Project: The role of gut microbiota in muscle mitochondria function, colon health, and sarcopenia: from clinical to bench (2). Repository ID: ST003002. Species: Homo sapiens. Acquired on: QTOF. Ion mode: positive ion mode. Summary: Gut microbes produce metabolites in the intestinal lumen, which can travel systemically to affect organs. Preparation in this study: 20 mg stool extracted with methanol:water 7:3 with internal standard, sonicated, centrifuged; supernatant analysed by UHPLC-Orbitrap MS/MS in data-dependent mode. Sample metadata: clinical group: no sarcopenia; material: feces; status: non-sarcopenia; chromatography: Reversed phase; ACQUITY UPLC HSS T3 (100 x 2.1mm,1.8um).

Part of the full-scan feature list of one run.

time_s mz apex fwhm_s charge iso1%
623 403.188 3.7e2 2 - -
623 433.331 2.7e2 2 - -
624 426.274 1.1e3 3 - -
624 355.283 6.4e2 4 - -
624 503.335 3.0e2 3 - -
624 423.361 3.2e2 3 - -
624 81.070 2.8e2 3 - -
625 499.339 3.3e2 4 - -
625 513.355 2.8e2 3 - -
625 279.232 2.8e2 16 - -
625 455.313 4.5e2 12 - -
625 531.365 4.5e2 5 - -
625 538.386 4.4e2 6 - -
625 425.341 4.0e2 5 - -
625 385.346 3.4e2 3 - -
625 640.477 3.3e2 2 - -
626 680.469 4.3e2 5 - -
626 467.349 3.9e2 2 - -
626 427.357 9.1e2 4 1 37
627 539.260 7.6e2 5 - -
628 223.206 3.7e2 2 - -
629 163.133 3.3e2 4 - -
629 421.308 5.3e2 3 - -
629 479.313 3.9e2 2 - -
629 297.243 3.0e2 6 - -
630 352.321 1.5e3 3 1 26
630 392.313 6.8e2 3 - -
631 381.300 1.1e3 10 - -
631 503.383 9.7e2 3 - -
631 370.331 7.6e2 3 - -
631 525.365 5.7e2 3 - -
631 533.381 3.0e2 3 - -
631 570.915 2.5e2 6 - -
632 618.427 9.8e2 8 - -
632 527.380 3.3e2 2 - -
632 531.368 2.7e2 4 - -
633 505.398 4.9e2 2 - -
633 746.560 4.3e2 10 - -
633 463.341 4.0e2 7 - -
633 499.339 2.7e2 4 - -
633 680.469 6.9e2 3 - -
633 640.477 5.9e2 3 - -
633 505.348 3.4e2 4 - -
634 433.330 4.7e2 7 - -
634 427.303 4.2e2 3 - -
634 475.341 3.2e2 4 - -
635 405.345 1.0e3 3 - -
635 702.535 1.0e3 8 1 36
635 615.486 8.0e2 9 - -
635 659.511 5.8e2 11 - -
636 663.460 4.6e2 12 - -
636 395.362 4.1e2 2 - -
636 367.282 2.7e2 3 - -
637 331.225 1.2e3 5 - -
637 277.216 6.5e2 5 - -
637 760.539 4.2e2 3 - -
638 441.371 3.4e2 3 - -
638 423.362 6.4e2 5 - -
638 584.425 5.4e2 12 1 55
639 618.427 1.4e3 4 - -
639 571.460 1.0e3 9 - -
639 716.514 6.2e2 4 - -
639 415.356 4.0e2 3 - -
639 619.435 1.1e3 7 1 32
639 532.389 3.7e2 7 - -
640 672.487 9.9e2 3 1 31
640 575.412 8.7e2 9 1 36
641 488.364 5.7e2 9 - -
641 628.462 7.0e2 4 - -
642 531.386 1.2e3 8 - -
642 602.433 3.8e2 2 - -
642 327.201 2.8e2 6 - -
643 89.060 3.6e2 12 - -
643 195.122 5.3e2 20 - -
644 395.357 6.8e2 10 - -
644 423.362 3.5e2 2 - -
644 283.174 4.7e2 10 - -
645 239.149 5.0e2 11 - -
646 350.326 7.8e2 9 - -
646 355.282 5.8e2 8 - -
646 485.322 3.9e2 3 - -
647 335.258 9.3e2 4 - -
647 317.247 8.8e2 4 - -
647 425.339 4.1e2 3 - -
647 163.134 2.6e2 2 - -
647 377.326 6.1e2 10 - -
648 151.096 5.0e2 15 - -
648 409.378 6.7e2 5 - -
648 459.346 4.7e2 41 - -
648 560.368 4.6e2 15 - -
648 400.311 4.0e2 8 - -
649 417.299 5.4e2 3 - -
650 372.347 6.7e2 3 - -
650 376.320 3.6e2 2 - -
650 256.263 9.8e2 3 - -
650 475.343 2.5e2 3 - -
651 551.264 1.2e3 3 - -
651 366.336 8.2e2 3 - -
651 384.347 4.8e2 2 - -
651 455.279 4.6e2 2 - -
652 397.378 8.5e2 3 - -
652 619.433 3.1e2 7 - -
652 662.459 4.0e2 2 - -
653 435.288 3.9e2 3 - -
653 599.408 5.4e2 4 - -
654 618.426 4.6e2 7 - -
654 94.041 4.6e2 30 - -
654 205.143 4.5e2 22 - -
656 548.300 6.3e2 4 - -
656 588.330 5.7e2 10 - -
656 531.274 1.5e3 3 1 34
657 494.384 6.0e2 3 - -
657 357.279 5.5e2 3 - -
657 333.240 1.5e3 5 - -
657 130.159 4.1e2 9 - -
657 350.326 3.4e2 5 - -
658 542.382 8.8e2 3 - -
659 279.232 7.3e2 6 - -
659 654.331 1.4e3 2 1 42
659 637.304 7.4e2 2 - -
659 394.332 5.9e2 3 - -
659 659.286 4.8e2 2 - -
660 415.356 3.6e2 2 - -
661 471.344 4.2e2 2 - -
662 282.279 1.5e3 4 1 19
662 599.408 3.9e2 2 - -
662 158.964 3.4e2 10 - -
662 483.380 3.4e2 2 - -
662 561.409 3.2e2 5 - -
662 531.386 3.8e2 5 - -
662 533.380 3.3e2 4 - -
662 513.355 3.0e2 4 - -
662 485.359 3.0e2 6 - -
662 559.395 2.9e2 5 - -
663 357.299 6.5e2 4 - -
663 339.289 4.0e2 2 - -
663 593.286 4.2e2 4 - -
664 94.041 4.1e2 11 - -
664 479.312 2.3e2 2 - -
664 499.339 9.0e2 5 1 31
664 567.296 6.4e2 3 - -
665 459.346 7.6e2 6 - -
665 565.278 4.4e2 7 - -
666 535.302 7.0e2 4 - -
666 615.460 5.0e2 13 - -
666 279.232 3.9e2 4 - -
666 461.360 3.1e2 2 - -
666 527.433 2.3e2 2 - -
666 628.498 1.1e3 10 1 39
666 513.320 7.0e2 3 - -
666 468.389 4.2e2 31 - -
666 483.408 2.6e2 5 - -
667 349.273 8.1e2 4 - -
667 394.352 4.2e2 7 - -
667 87.044 3.8e2 3 - -
667 227.125 7.0e2 4 - -
667 469.292 4.1e2 3 - -
667 716.550 3.1e2 9 - -
667 600.465 2.8e2 5 - -
668 588.331 5.2e2 8 - -
668 347.316 4.2e2 2 - -
668 593.401 3.8e2 5 - -
668 584.473 1.5e3 11 1 36
668 363.289 7.9e2 4 - -
669 181.123 4.6e2 3 - -
669 672.524 6.9e2 8 1 46
669 386.362 4.4e2 3 - -
670 441.371 4.0e2 4 - -
671 429.372 4.7e2 3 - -
671 424.363 3.2e2 6 - -
671 501.376 1.0e3 10 - -
671 481.365 3.8e2 2 - -
671 469.365 3.2e2 3 - -
672 457.351 1.6e3 11 - -
672 633.456 4.0e2 3 - -
672 637.428 7.2e2 3 - -
672 485.359 3.6e2 5 - -
672 265.252 3.3e2 2 - -
673 239.148 4.0e2 15 - -
673 593.287 4.0e2 4 - -
673 589.428 3.7e2 10 - -
673 379.281 4.6e2 2 - -
674 680.470 1.1e3 4 1 38
674 483.381 1.1e3 4 1 35
674 640.478 7.8e2 3 - -
674 608.285 6.1e2 3 - -
674 443.388 4.4e2 4 - -
674 553.279 4.3e2 3 - -
674 417.299 3.5e2 8 - -
674 415.356 3.5e2 2 - -
674 584.262 5.6e2 6 1 47
674 552.272 3.9e2 2 - -
674 556.441 3.6e2 15 - -
675 545.400 5.2e2 11 - -
675 425.377 4.9e2 5 - -
675 446.373 4.2e2 15 - -
675 600.467 3.2e2 13 - -
675 592.395 2.8e2 7 - -
675 364.342 3.8e2 7 - -
676 601.419 4.8e2 10 - -
